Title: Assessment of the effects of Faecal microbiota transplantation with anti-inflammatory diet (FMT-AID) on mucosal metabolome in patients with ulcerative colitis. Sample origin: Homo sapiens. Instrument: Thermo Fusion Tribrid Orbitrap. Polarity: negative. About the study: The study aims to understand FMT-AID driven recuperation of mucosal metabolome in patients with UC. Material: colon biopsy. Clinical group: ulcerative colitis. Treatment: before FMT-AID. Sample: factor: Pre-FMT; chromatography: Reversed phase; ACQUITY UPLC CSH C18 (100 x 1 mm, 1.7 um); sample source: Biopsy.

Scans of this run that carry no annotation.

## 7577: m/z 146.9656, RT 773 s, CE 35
61.9879[100]
65.9925[8]
86.0928[13]
100.9250[10]
101.1318[9]
102.9313[37]
103.1409[9]
133.8693[9]

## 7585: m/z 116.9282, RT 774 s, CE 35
99.9252[100]
100.9253[3]
116.9278[84]

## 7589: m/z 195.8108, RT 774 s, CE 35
160.8412[100]
164.8353[6]
195.8100[34]

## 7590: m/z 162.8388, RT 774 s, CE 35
69.9042[4]
94.9243[8]
107.9883[4]
116.1564[4]
162.8382[100]

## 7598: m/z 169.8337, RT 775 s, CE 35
63.9779[4]
67.0115[4]
99.1052[3]
132.8671[32]
134.8645[100]
134.8938[8]
165.2067[4]
169.8332[12]

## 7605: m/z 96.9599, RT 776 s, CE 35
78.9585[33]
79.9568[37]
96.9595[100]

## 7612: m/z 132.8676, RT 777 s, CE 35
57.9839[3]
75.8974[3]
78.9585[6]
90.9587[4]
92.8945[3]
96.9688[10]
99.9250[11]
100.9330[29]
102.9312[9]
115.9200[45]
132.8671[100]

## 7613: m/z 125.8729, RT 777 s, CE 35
52.5918[78]
55.2380[88]
61.0839[78]
72.0758[88]
72.4379[88]
73.7107[84]
73.9326[94]
79.4754[100]
100.6174[83]

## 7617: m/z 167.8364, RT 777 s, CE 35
60.0763[4]
132.8671[100]
148.8075[6]
148.8584[3]
160.9609[3]
167.8355[10]

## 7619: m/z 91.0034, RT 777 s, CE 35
56.0687[89]
62.5620[100]
68.6682[88]
71.8053[93]
74.0674[92]

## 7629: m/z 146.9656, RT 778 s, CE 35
61.9878[100]
66.8818[9]
89.0237[15]
99.9275[7]
100.9252[12]
102.9312[28]
105.0433[8]
110.1125[8]
114.8614[8]
133.0616[9]
141.0586[8]

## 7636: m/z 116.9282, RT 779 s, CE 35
99.9252[100]
116.9278[90]

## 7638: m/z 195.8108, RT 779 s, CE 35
160.8412[100]
164.8354[4]
195.8100[37]

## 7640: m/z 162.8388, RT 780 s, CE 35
62.8880[4]
133.9235[5]
140.0538[4]
156.1446[5]
162.8383[100]

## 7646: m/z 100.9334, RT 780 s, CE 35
56.4709[92]
76.1259[100]
86.1128[86]

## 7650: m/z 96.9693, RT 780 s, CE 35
78.9585[83]
79.9568[100]

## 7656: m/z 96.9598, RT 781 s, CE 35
78.9585[29]
79.9568[39]
96.9595[100]

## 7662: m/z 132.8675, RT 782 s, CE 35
50.0144[4]
78.9584[11]
88.1011[5]
96.9689[9]
99.9250[8]
100.9329[29]
102.9313[7]
114.9732[4]
115.9200[57]
116.9290[4]
127.1229[6]
132.8671[100]

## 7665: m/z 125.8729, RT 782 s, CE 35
62.0314[89]
63.9337[100]
64.0227[87]
90.9354[95]

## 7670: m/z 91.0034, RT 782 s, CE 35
50.5367[87]
51.8033[91]
57.5419[93]
59.2109[97]
69.5552[94]
71.2678[84]
72.1439[85]
75.4362[99]
80.2491[100]
81.7397[90]
87.0185[88]

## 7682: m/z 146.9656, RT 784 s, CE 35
52.1654[9]
57.4291[12]
59.4624[10]
59.4642[10]
61.5276[9]
61.9878[100]
78.9599[9]
91.7003[8]
101.1898[9]
102.9312[21]

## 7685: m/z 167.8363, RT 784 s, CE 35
57.0349[4]
62.0549[4]
108.9983[4]
132.8671[100]
148.8112[7]
148.8614[4]
167.8359[9]

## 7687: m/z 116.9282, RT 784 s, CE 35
99.9252[100]
100.9252[3]
116.9278[93]

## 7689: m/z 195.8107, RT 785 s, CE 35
160.8412[100]
195.8100[38]

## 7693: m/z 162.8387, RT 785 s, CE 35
66.0445[4]
157.1689[5]
161.0512[6]
162.8382[100]

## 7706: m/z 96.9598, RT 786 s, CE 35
78.9585[26]
79.9568[33]
96.9595[100]

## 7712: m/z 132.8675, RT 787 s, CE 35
75.0081[5]
78.8932[6]
97.9064[5]
99.9248[10]
100.9330[31]
115.9200[60]
124.8921[6]
125.9545[6]
132.8671[100]

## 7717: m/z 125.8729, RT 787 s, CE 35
52.5383[82]
57.1705[83]
60.1418[84]
60.4685[91]
61.2039[90]
62.3903[87]
75.0433[85]
90.0608[92]
91.5041[100]
119.4170[94]
123.9051[90]

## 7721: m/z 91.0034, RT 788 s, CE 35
56.1109[88]
56.4532[92]
57.6188[100]
63.6651[94]

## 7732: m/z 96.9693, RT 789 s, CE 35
78.9585[78]
79.9568[100]

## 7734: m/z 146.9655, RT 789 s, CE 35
61.9878[100]
69.0224[11]
89.0238[14]
97.0827[12]
102.9312[30]

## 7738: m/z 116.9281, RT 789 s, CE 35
99.9252[100]
116.9278[96]

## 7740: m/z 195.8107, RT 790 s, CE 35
160.8412[100]
164.8351[3]
195.8100[32]

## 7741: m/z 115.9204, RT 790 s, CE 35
58.9958[4]
85.9920[4]
99.9252[100]
115.9200[89]

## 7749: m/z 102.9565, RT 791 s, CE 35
52.4814[93]
60.7239[78]
61.2115[87]
61.4999[74]
64.3775[100]
69.1500[81]
84.4127[85]
86.4355[82]
89.2856[73]

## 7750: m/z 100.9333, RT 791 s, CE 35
60.9321[100]
79.7660[95]

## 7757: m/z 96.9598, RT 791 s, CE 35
78.9585[30]
79.9568[40]
96.9595[100]

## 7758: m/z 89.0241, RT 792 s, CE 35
58.7428[4]
60.5523[4]
66.7410[4]
89.0238[100]

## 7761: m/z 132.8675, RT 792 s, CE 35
74.9012[5]
90.9611[6]
96.9689[7]
99.9252[7]
100.9330[33]
115.9200[43]
132.8670[100]

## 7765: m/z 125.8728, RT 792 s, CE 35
50.4813[75]
50.5550[89]
50.5702[100]
57.3902[83]
59.9974[83]
65.1729[76]
78.0243[78]
107.7389[84]

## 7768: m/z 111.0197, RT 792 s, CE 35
57.9860[20]
78.9582[33]
111.0192[100]

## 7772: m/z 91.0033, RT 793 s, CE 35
52.1735[87]
59.0378[75]
62.4583[79]
68.9044[92]
75.1389[100]
79.8196[80]

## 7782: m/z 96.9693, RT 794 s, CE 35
78.9585[81]
79.9568[100]

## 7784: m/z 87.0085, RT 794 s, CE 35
50.9194[61]
52.0322[63]
68.0059[64]
87.0079[100]

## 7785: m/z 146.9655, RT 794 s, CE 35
53.6182[12]
53.9628[13]
61.9879[100]
66.3195[11]
72.2167[11]
74.3685[12]
82.7855[13]
84.2832[13]
102.9312[36]
118.1823[11]
121.5429[11]
123.5542[11]
132.2380[12]
140.2259[12]

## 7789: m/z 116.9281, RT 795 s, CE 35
99.9252[100]
116.9278[89]

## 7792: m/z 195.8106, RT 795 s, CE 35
160.8412[100]
195.8100[28]

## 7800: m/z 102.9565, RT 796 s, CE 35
63.4162[81]
65.9784[76]
66.3687[96]
74.9611[91]
75.8269[92]
91.0469[100]

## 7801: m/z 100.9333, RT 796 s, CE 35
51.4538[89]
52.1179[87]
53.3973[98]
60.4198[96]
63.8089[96]
69.9647[100]
76.0106[100]

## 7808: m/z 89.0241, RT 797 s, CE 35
50.8558[4]
54.4898[4]
57.7163[5]
72.3532[5]
83.4286[5]
89.0238[100]

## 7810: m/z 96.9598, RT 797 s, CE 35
78.9585[30]
79.9568[40]
96.9595[100]

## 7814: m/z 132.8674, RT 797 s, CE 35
52.9447[6]
59.0818[6]
72.8964[6]
99.9250[6]
100.9329[23]
115.9199[37]
132.8670[100]

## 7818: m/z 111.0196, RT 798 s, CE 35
61.0238[41]
78.9586[52]
86.8679[44]
111.0194[100]

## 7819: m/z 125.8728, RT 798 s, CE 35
54.3322[99]
54.5113[99]
55.8371[93]
57.2890[100]
58.8539[88]
59.0250[94]
63.5058[87]
64.7521[88]
70.9167[96]

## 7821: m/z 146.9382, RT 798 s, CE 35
61.9878[100]
102.9312[29]
141.8133[12]
143.1389[10]

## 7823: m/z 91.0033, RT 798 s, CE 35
57.1436[96]
57.9346[86]
60.8644[100]
83.4603[86]

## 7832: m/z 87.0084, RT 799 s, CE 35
61.1363[41]
63.0011[41]
64.4092[43]
66.3770[42]
74.8043[47]
79.2211[42]
87.0080[100]

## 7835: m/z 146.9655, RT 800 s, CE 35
57.0180[17]
61.9878[100]
89.0237[18]
102.9311[24]
102.9480[23]

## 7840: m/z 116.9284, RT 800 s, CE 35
73.0288[4]
99.9252[100]
116.9278[88]

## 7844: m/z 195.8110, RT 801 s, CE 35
128.0344[8]
160.8412[100]
164.8355[3]
195.8100[49]

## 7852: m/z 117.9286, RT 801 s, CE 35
53.4907[15]
54.1250[15]
54.6107[14]
64.5818[14]
68.2295[15]
70.5129[14]
100.9254[100]
117.9279[100]

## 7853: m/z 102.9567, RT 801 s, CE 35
51.8751[85]
56.8754[90]
58.3969[69]
61.9319[77]
62.5700[69]
67.0987[76]
70.3404[100]
72.2342[83]
73.7593[76]
80.2006[88]

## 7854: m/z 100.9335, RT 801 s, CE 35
56.4133[82]
65.2367[87]
89.8295[100]

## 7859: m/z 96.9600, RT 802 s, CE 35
50.0397[2]
69.9625[1]
78.9585[28]
79.9568[34]
96.9595[100]

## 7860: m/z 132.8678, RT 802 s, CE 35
61.9349[5]
63.0836[5]
96.9689[5]
100.9330[12]
115.9199[21]
132.8670[100]

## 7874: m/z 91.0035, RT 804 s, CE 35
50.3113[81]
51.5675[91]
53.0182[89]
67.5908[90]
68.9174[100]
75.7051[95]
76.5905[99]

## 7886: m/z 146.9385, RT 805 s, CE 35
61.9878[100]
83.0354[16]
94.0678[17]
105.9825[16]

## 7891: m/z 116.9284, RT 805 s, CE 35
73.0288[7]
99.9252[100]
116.9278[86]

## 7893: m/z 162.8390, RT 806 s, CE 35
53.9828[7]
71.9283[8]
127.9239[8]
162.8383[100]

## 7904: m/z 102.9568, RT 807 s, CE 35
51.7839[76]
62.2422[85]
63.0037[80]
65.4459[100]
70.7128[91]
94.3987[75]
96.6497[76]
99.5211[81]

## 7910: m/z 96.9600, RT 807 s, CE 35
58.8998[1]
58.9505[2]
78.9585[29]
79.9568[37]
96.9595[100]

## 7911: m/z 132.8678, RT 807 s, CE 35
52.9297[7]
55.9872[7]
99.0370[8]
99.9252[9]
100.9328[14]
115.9198[19]
132.8671[100]

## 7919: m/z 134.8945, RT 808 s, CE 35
92.0247[25]
99.9017[12]
99.9250[42]
101.9256[13]
134.8939[100]

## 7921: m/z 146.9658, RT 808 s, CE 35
61.7066[19]
61.9879[100]
63.6910[18]
65.2038[17]
75.4999[18]
76.8343[17]
97.0833[17]
102.9313[25]
104.2702[17]
129.3310[17]

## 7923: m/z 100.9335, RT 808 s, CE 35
52.5318[97]
74.6089[100]

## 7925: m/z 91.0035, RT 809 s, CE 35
55.1147[89]
67.6127[93]
69.2845[90]
73.7773[97]
74.0500[100]
76.2210[91]

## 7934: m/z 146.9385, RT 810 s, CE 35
61.9878[100]
100.9327[9]
102.9313[40]
102.9371[8]

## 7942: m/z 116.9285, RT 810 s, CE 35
99.9252[100]
116.9278[76]

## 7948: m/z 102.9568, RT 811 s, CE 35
50.2610[87]
50.3433[83]
51.7281[78]
68.0936[79]
74.0447[93]
77.2084[100]
95.9582[98]

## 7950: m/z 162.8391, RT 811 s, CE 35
94.9244[11]
142.1380[8]
145.8898[19]
162.8383[100]

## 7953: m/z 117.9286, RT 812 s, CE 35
77.0325[3]
83.8954[3]
99.9250[8]
100.9253[100]
101.9234[4]
117.9280[98]

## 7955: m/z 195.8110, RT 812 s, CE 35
158.8459[4]
160.8412[100]
195.8100[33]

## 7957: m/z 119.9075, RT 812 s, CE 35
52.3960[87]
59.1340[96]
66.6264[81]
75.7555[100]
113.7679[96]

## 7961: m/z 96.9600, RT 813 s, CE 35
55.9173[1]
58.9295[1]
78.9585[34]
79.9568[36]
96.9595[100]

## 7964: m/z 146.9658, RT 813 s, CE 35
61.9878[100]
88.0216[4]
100.9331[6]
102.9313[14]
136.8954[5]

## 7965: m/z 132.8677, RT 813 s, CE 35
53.9395[5]
78.9585[7]
96.9688[11]
99.9250[12]
100.9330[54]
102.9315[9]
115.9200[100]
132.8671[79]

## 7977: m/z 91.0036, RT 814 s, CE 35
52.1565[100]
53.1586[91]
53.2414[82]
65.6242[82]
80.9599[95]
86.0047[89]

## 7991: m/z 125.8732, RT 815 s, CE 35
50.5517[100]
61.1567[97]
83.0343[91]
112.2573[88]
114.0260[93]

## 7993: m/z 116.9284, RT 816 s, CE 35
73.0288[5]
99.9252[88]
116.9278[100]

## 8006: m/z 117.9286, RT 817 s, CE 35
99.9251[6]
100.9253[97]
101.9234[8]
108.9142[3]
117.9280[100]

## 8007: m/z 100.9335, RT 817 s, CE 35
59.8779[74]
64.5865[72]
69.2350[73]
70.1065[75]
73.5076[71]
78.3837[75]
82.4761[71]
88.0433[67]
89.2783[74]
95.5620[100]
96.2792[67]
97.4878[78]
99.3887[70]
